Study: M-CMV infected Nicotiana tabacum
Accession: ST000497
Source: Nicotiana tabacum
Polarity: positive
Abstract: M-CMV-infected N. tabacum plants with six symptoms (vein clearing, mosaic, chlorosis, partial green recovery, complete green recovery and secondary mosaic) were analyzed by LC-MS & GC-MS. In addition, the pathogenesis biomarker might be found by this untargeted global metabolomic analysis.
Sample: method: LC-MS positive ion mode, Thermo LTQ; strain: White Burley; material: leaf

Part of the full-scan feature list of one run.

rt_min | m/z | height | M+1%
5.65 | 954.5 | 5.6e5 | 53
5.65 | 953.7 | 1.2e5 | -
5.66 | 444.3 | 2.5e5 | 31
5.67 | 538.2 | 8.5e4 | 34
5.68 | 536.1 | 2.1e5 | 51
5.68 | 700.5 | 2.3e5 | -
5.69 | 681.6 | 1.6e5 | -
5.69 | 797.8 | 8.5e4 | 63
5.72 | 900.9 | 9.3e4 | 73
5.72 | 698.4 | 1.1e5 | -
5.72 | 256.4 | 9.6e4 | 21
5.73 | 306.2 | 1.7e5 | 25
5.73 | 701.6 | 1.3e5 | 69
5.73 | 685.3 | 1.1e5 | 69
5.73 | 879.9 | 1.0e5 | 58
5.73 | 878.8 | 9.9e4 | -
5.74 | 684.2 | 1.3e5 | -
5.76 | 630.5 | 3.0e5 | 44
5.76 | 706.0 | 1.3e5 | -
5.77 | 635.7 | 1.0e5 | 47
5.77 | 696.3 | 8.8e4 | -
5.77 | 348.2 | 5.5e5 | 22
5.77 | 353.4 | 3.0e5 | 21
5.77 | 683.1 | 2.9e5 | -
5.80 | 889.5 | 9.3e4 | -
5.82 | 903.8 | 1.3e5 | -
5.83 | 756.7 | 1.1e5 | 59
5.85 | 904.1 | 9.9e4 | -
5.85 | 804.7 | 8.5e4 | 49
5.86 | 771.7 | 2.6e5 | 51
5.86 | 782.7 | 1.5e5 | 51
5.86 | 766.5 | 1.3e5 | 40
5.87 | 766.3 | 1.1e5 | 47
5.88 | 775.8 | 1.1e5 | 63
5.94 | 904.6 | 8.9e4 | -
5.95 | 815.8 | 6.2e5 | 53
5.95 | 663.6 | 1.9e5 | 42
5.96 | 680.4 | 2.2e5 | 52
5.97 | 837.9 | 7.8e5 | 51
5.97 | 817.8 | 9.6e4 | 26
5.97 | 939.9 | 1.8e5 | 55
6.00 | 792.4 | 1.6e6 | 48
6.00 | 797.8 | 9.9e5 | 49
6.00 | 934.5 | 8.2e4 | 59
6.00 | 391.2 | 2.6e5 | 34
6.00 | 791.7 | 1.5e5 | -
6.02 | 388.1 | 1.2e5 | 25
6.02 | 770.3 | 9.4e4 | 75
6.03 | 714.4 | 3.0e5 | 48
6.03 | 376.2 | 7.0e5 | 20
6.03 | 738.9 | 2.1e5 | -
6.03 | 381.5 | 1.8e5 | 28
6.03 | 775.8 | 1.7e5 | 50
6.03 | 770.5 | 8.7e4 | -
6.04 | 736.8 | 1.6e5 | 62
6.05 | 796.5 | 2.4e5 | -
6.06 | 602.5 | 1.5e5 | 39
6.07 | 699.7 | 1.6e5 | -
6.07 | 795.8 | 8.4e4 | -
6.08 | 801.8 | 6.8e5 | -
6.08 | 96.0 | 2.4e5 | -
6.08 | 650.5 | 3.0e5 | 43
6.08 | 888.4 | 1.6e5 | -
6.08 | 672.9 | 1.1e5 | 36
6.08 | 914.5 | 8.0e4 | 54
6.09 | 965.9 | 1.1e5 | -
6.10 | 411.5 | 9.2e5 | -
6.11 | 805.5 | 1.5e7 | -
6.11 | 810.3 | 7.5e5 | -
6.11 | 803.0 | 7.1e5 | -
6.11 | 417.5 | 4.1e5 | 26
6.11 | 826.5 | 1.8e5 | -
6.11 | 409.5 | 1.4e5 | -
6.12 | 806.3 | 1.5e7 | -
6.12 | 395.3 | 1.0e7 | 23
6.12 | 811.2 | 6.0e6 | 39
6.12 | 412.0 | 1.4e6 | 13
6.12 | 809.0 | 2.6e5 | -
6.12 | 826.9 | 2.4e5 | -
6.12 | 801.1 | 1.5e5 | -
6.12 | 825.8 | 8.9e4 | -
6.12 | 394.7 | 1.0e6 | -
6.12 | 410.4 | 2.1e5 | -
6.12 | 714.4 | 1.8e5 | 43
6.15 | 610.3 | 1.8e5 | 59
6.15 | 796.4 | 1.5e5 | -
6.15 | 589.7 | 1.4e5 | 34
6.15 | 965.9 | 1.2e5 | 59
6.18 | 699.7 | 2.3e5 | -
6.18 | 650.6 | 1.5e5 | -
6.18 | 887.6 | 1.0e5 | -
6.18 | 912.4 | 8.9e4 | 84
6.19 | 888.4 | 2.6e5 | 41
6.19 | 700.6 | 2.2e5 | 44
6.20 | 886.5 | 9.3e4 | -
6.20 | 905.0 | 9.0e4 | -
6.22 | 931.7 | 1.3e5 | 58
6.22 | 594.3 | 8.7e4 | 35
6.24 | 160.9 | 1.2e5 | -
6.25 | 788.5 | 1.0e5 | -
